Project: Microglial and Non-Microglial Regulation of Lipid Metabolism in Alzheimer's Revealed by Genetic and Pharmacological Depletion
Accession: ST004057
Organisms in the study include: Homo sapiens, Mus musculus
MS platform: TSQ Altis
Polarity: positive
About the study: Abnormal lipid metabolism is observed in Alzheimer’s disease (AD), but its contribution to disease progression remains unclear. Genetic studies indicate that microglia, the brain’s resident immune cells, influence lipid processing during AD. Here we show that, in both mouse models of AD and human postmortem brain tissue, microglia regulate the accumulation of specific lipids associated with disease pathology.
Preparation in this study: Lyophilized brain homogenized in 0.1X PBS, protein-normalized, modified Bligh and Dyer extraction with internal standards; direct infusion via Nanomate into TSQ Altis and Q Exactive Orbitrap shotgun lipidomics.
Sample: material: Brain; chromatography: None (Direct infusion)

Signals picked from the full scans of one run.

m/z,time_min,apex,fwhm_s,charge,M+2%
953.9,6.71,2.3e5,12,-,-
616.9,6.71,2.2e5,5,-,-
744.8,6.73,2.4e5,6,-,-
674.0,6.73,2.0e5,13,-,-
677.4,6.73,2.0e5,19,-,-
997.8,6.74,2.8e5,15,-,-
675.0,6.74,2.7e5,7,-,-
979.1,6.74,2.5e5,8,-,-
926.8,6.74,2.2e5,11,-,-
714.1,6.74,1.9e5,8,-,-
688.3,6.75,2.8e5,14,-,-
697.7,6.75,2.7e5,8,-,-
976.6,6.75,2.5e5,8,-,-
655.9,6.75,2.1e5,10,-,-
952.9,6.75,2.1e5,14,-,-
964.1,6.75,2.0e5,10,-,-
643.5,6.77,2.8e5,34,-,-
960.2,6.77,2.4e5,10,-,-
751.9,6.77,2.0e5,11,-,-
905.9,6.78,2.7e5,18,-,-
870.0,6.78,2.6e5,5,1,-
957.9,6.78,2.6e5,10,-,-
974.0,6.78,2.4e5,5,-,-
915.9,6.78,2.3e5,10,-,-
987.4,6.78,2.3e5,3,-,-
634.9,6.79,2.3e5,18,-,-
613.8,6.79,2.3e5,11,-,-
602.0,6.81,2.6e5,6,-,-
657.8,6.81,2.6e5,11,-,-
954.9,6.81,2.6e5,7,-,-
980.2,6.81,2.5e5,18,-,-
924.1,6.81,2.3e5,11,-,-
879.1,6.81,2.2e5,8,-,-
906.3,6.81,1.9e5,13,-,-
617.8,6.82,2.2e5,14,-,-
689.9,6.82,2.1e5,7,-,-
716.1,6.82,2.1e5,3,-,-
926.0,6.82,1.8e5,4,-,-
677.6,6.83,2.8e5,12,-,-
990.1,6.83,2.1e5,10,-,-
922.9,6.83,2.0e5,8,-,-
717.0,6.83,2.0e5,6,-,-
928.1,6.83,2.0e5,6,-,-
914.1,6.85,2.8e5,7,-,-
701.8,6.86,2.6e5,7,-,-
645.9,6.86,2.6e5,3,-,-
659.8,6.86,2.3e5,18,-,-
884.8,6.86,2.1e5,10,-,-
988.1,6.86,2.0e5,10,-,-
890.8,6.86,1.9e5,4,-,-
991.9,6.86,1.8e5,10,-,-
676.9,6.87,2.4e5,9,-,-
709.9,6.87,2.2e5,6,-,-
971.9,6.87,1.8e5,4,-,-
644.0,6.89,2.4e5,10,-,-
672.7,6.89,2.3e5,6,-,-
655.5,6.90,2.4e5,6,-,-
654.7,6.90,2.3e5,4,-,-
927.1,6.90,2.1e5,7,-,-
664.0,6.91,1.2e5,5,-,-
984.1,6.93,2.1e5,12,-,-
936.0,6.93,1.7e5,6,-,-
